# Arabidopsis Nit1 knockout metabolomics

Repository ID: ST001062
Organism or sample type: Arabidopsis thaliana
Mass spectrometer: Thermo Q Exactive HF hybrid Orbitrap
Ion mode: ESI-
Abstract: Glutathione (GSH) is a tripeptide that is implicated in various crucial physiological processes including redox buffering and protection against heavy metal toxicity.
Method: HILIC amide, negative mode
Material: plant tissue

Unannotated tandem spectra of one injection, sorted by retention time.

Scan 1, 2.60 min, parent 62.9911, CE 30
m/z (Th)	INTENSITY
62.9841	999
62.9909	298

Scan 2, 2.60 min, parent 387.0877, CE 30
m/z (Th)	INTENSITY
61.9870	999

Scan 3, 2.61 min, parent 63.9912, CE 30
m/z (Th)	INTENSITY
63.9913	999

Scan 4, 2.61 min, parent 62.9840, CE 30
m/z (Th)	INTENSITY
62.9841	999
62.9911	314

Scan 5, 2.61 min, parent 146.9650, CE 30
m/z (Th)	INTENSITY
61.9870	999

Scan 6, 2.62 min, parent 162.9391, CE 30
m/z (Th)	INTENSITY
61.9870	999
116.9198	140

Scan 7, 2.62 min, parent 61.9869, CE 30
m/z (Th)	INTENSITY
61.9870	999

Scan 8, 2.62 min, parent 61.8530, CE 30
m/z (Th)	INTENSITY
61.9870	999

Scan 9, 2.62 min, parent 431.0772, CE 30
m/z (Th)	INTENSITY
61.9870	999
190.0503	78

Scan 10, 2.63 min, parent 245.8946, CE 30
m/z (Th)	INTENSITY
61.9870	999
199.9013	377
245.8948	395

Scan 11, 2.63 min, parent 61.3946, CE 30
m/z (Th)	INTENSITY
61.3954	999
61.5800	240
61.5905	125
61.8540	974

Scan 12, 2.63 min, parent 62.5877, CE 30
m/z (Th)	INTENSITY
61.9869	999
62.9839	27
62.9911	8

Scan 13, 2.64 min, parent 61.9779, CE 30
m/z (Th)	INTENSITY
61.9870	999

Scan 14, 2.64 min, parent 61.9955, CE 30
m/z (Th)	INTENSITY
61.9870	999

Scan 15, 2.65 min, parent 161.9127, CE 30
m/z (Th)	INTENSITY
61.9870	90
115.9196	999
161.9128	280

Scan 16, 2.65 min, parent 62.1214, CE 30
m/z (Th)	INTENSITY
61.9870	999

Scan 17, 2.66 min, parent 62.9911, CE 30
m/z (Th)	INTENSITY
62.9841	999
62.9909	306

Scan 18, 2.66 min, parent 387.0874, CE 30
m/z (Th)	INTENSITY
61.9870	999

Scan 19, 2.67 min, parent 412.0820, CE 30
m/z (Th)	INTENSITY
61.9870	999

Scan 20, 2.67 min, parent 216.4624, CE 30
m/z (Th)	INTENSITY
61.9870	166
124.8902	663
137.0234	172
145.0130	208
150.1020	144
170.8838	220
188.8943	999

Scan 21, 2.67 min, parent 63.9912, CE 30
m/z (Th)	INTENSITY
63.9913	999

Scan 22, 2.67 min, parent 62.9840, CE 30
m/z (Th)	INTENSITY
62.9841	999
62.9910	306

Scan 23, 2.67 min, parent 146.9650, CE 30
m/z (Th)	INTENSITY
61.9871	999

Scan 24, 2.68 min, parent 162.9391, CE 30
m/z (Th)	INTENSITY
61.9870	999
116.9197	131

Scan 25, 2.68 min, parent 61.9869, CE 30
m/z (Th)	INTENSITY
61.9870	999

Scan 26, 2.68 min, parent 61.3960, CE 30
m/z (Th)	INTENSITY
61.3975	410
61.5806	216
61.8528	999

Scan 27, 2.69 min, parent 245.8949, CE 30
m/z (Th)	INTENSITY
61.9870	999
199.9013	387
245.8948	396

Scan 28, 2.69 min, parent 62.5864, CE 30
m/z (Th)	INTENSITY
61.9869	999
62.9839	33
62.9911	10

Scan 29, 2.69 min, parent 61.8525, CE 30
m/z (Th)	INTENSITY
61.9870	999

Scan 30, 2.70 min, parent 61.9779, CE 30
m/z (Th)	INTENSITY
61.9870	999

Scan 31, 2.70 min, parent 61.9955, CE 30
m/z (Th)	INTENSITY
61.9870	999

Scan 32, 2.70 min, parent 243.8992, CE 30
m/z (Th)	INTENSITY
61.9870	999
197.9060	446
243.8993	427

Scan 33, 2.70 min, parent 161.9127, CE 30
m/z (Th)	INTENSITY
61.9870	86
115.9196	999
161.9128	258

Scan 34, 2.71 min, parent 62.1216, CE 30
m/z (Th)	INTENSITY
61.9870	999

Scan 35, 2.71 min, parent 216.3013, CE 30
m/z (Th)	INTENSITY
83.0124	274
128.1577	219
137.0226	415
145.0143	490
188.8949	999

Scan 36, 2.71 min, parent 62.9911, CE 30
m/z (Th)	INTENSITY
62.9841	999
62.9908	301

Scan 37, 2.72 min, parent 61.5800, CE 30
m/z (Th)	INTENSITY
61.9870	999

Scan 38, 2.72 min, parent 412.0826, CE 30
m/z (Th)	INTENSITY
61.9870	999
187.0330	46

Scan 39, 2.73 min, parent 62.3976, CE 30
m/z (Th)	INTENSITY
61.9870	999

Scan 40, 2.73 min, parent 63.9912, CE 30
m/z (Th)	INTENSITY
63.9913	999

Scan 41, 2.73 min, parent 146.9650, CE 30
m/z (Th)	INTENSITY
61.9871	999

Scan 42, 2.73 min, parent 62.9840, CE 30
m/z (Th)	INTENSITY
62.9841	999
62.9910	309

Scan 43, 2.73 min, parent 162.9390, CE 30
m/z (Th)	INTENSITY
61.9870	999
116.9197	129

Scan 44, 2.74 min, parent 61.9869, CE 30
m/z (Th)	INTENSITY
61.9870	999

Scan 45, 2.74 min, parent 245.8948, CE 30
m/z (Th)	INTENSITY
61.9870	999
199.9013	416
245.8948	386

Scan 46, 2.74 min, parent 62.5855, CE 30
m/z (Th)	INTENSITY
61.9869	999
62.9839	34
62.9910	10

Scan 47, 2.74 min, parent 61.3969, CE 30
m/z (Th)	INTENSITY
61.3983	999
61.5817	844
61.7237	461
61.8524	700

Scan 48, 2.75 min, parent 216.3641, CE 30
m/z (Th)	INTENSITY
59.0127	349
61.9871	357
83.0125	574
115.0023	401
124.8899	999
137.0234	276
145.0131	405
188.8941	596

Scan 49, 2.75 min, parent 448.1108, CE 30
m/z (Th)	INTENSITY
61.9870	999

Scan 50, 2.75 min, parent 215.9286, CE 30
m/z (Th)	INTENSITY
54.9994	517
59.0126	579
67.9450	540
83.0126	817
115.0024	952
145.0125	999
157.0018	584
189.0043	839

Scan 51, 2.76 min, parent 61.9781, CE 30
m/z (Th)	INTENSITY
61.9870	999

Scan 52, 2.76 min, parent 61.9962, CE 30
m/z (Th)	INTENSITY
61.9870	999

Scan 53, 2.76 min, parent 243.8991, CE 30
m/z (Th)	INTENSITY
61.9870	999
197.9060	424
243.8994	386

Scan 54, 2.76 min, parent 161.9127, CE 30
m/z (Th)	INTENSITY
61.9870	77
115.9196	999
161.9128	290

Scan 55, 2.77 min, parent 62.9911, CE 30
m/z (Th)	INTENSITY
62.9841	999
62.9910	313

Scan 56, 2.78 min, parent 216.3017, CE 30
m/z (Th)	INTENSITY
59.0127	590
83.0127	999
115.0028	410
124.8905	559
175.0244	573
188.8951	542

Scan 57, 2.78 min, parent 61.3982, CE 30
m/z (Th)	INTENSITY
61.3986	999
61.5813	564
61.8531	882

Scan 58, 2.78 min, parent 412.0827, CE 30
m/z (Th)	INTENSITY
61.9870	999
187.0330	112

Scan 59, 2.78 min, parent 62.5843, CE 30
m/z (Th)	INTENSITY
61.9869	999
62.9839	36
62.9910	12

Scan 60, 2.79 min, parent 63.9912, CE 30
m/z (Th)	INTENSITY
63.9913	999

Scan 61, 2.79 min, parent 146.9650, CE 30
m/z (Th)	INTENSITY
61.9870	999

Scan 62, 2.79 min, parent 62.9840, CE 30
m/z (Th)	INTENSITY
62.9841	999
62.9910	299

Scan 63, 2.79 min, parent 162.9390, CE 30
m/z (Th)	INTENSITY
61.9870	999
116.9198	124

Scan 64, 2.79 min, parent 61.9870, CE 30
m/z (Th)	INTENSITY
61.9870	999

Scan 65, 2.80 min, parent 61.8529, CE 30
m/z (Th)	INTENSITY
61.9870	999

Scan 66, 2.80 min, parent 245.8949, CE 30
m/z (Th)	INTENSITY
61.9870	999
199.9013	416
245.8948	438

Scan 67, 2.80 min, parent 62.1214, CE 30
m/z (Th)	INTENSITY
61.9870	999

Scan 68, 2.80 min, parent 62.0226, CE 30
m/z (Th)	INTENSITY
61.9870	999

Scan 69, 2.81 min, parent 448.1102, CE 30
m/z (Th)	INTENSITY
61.9870	999

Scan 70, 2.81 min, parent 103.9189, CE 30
m/z (Th)	INTENSITY
72.0077	5
74.0236	8
103.9191	999

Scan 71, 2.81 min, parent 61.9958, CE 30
m/z (Th)	INTENSITY
61.9870	999

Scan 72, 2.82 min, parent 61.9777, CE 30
m/z (Th)	INTENSITY
61.9870	999

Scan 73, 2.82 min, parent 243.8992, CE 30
m/z (Th)	INTENSITY
61.9870	999
197.9060	442
243.8993	402

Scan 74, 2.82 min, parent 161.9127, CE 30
m/z (Th)	INTENSITY
61.9870	64
115.9196	999
161.9128	296

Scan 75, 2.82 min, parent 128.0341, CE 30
m/z (Th)	INTENSITY
51.4298	16
60.0696	17
65.1244	17
76.5746	17
89.8041	18
125.3898	16
128.0343	999

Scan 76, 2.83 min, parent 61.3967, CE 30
m/z (Th)	INTENSITY
61.3968	999
61.5811	293
61.5905	176
61.7235	177
61.8547	543

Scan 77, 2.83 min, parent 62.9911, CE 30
m/z (Th)	INTENSITY
62.9841	999
62.9908	298

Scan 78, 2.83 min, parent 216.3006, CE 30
m/z (Th)	INTENSITY
83.0126	471
124.8898	528
131.9465	463
145.0137	464
188.8948	999

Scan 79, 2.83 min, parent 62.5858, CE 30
m/z (Th)	INTENSITY
61.9869	999
62.9839	35
62.9910	11

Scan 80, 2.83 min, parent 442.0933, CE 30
m/z (Th)	INTENSITY
61.9870	999
217.0439	137

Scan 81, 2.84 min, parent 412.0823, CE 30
m/z (Th)	INTENSITY
61.9870	999
187.0330	179

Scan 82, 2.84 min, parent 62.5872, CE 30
m/z (Th)	INTENSITY
61.9869	999
62.9839	35
62.9910	10

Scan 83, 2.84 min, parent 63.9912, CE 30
m/z (Th)	INTENSITY
63.9913	999

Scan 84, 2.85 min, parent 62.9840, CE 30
m/z (Th)	INTENSITY
62.9841	999
62.9910	305

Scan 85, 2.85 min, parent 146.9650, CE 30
m/z (Th)	INTENSITY
61.9870	999

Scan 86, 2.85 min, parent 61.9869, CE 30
m/z (Th)	INTENSITY
61.9870	999

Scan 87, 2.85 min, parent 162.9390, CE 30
m/z (Th)	INTENSITY
61.9870	999
116.9197	111

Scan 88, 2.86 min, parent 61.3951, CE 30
m/z (Th)	INTENSITY
61.3953	999
61.5797	325
61.8527	347

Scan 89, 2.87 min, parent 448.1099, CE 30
m/z (Th)	INTENSITY
61.9870	999

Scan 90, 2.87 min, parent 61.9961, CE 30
m/z (Th)	INTENSITY
61.9870	999

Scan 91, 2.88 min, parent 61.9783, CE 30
m/z (Th)	INTENSITY
61.9870	999

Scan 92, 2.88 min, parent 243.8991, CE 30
m/z (Th)	INTENSITY
61.9871	999
197.9061	428
243.8995	411

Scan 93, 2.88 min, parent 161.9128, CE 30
m/z (Th)	INTENSITY
61.9871	69
115.9196	999
161.9128	251

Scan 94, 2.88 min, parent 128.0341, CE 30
m/z (Th)	INTENSITY
52.7029	11
58.0296	12
68.5933	11
71.4621	15
101.0266	14
104.5851	15
128.0343	999

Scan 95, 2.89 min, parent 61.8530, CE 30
m/z (Th)	INTENSITY
61.9870	999

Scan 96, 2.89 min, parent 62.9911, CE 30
m/z (Th)	INTENSITY
62.9841	999
62.9910	310

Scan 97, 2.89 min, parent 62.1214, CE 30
m/z (Th)	INTENSITY
61.9870	999

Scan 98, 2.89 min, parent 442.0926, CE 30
m/z (Th)	INTENSITY
61.9871	999
190.0330	45
217.0439	119

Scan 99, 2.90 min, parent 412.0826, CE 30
m/z (Th)	INTENSITY
61.9870	999
187.0329	210

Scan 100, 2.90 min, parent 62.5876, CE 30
m/z (Th)	INTENSITY
61.9869	999
62.9839	37
62.9909	11
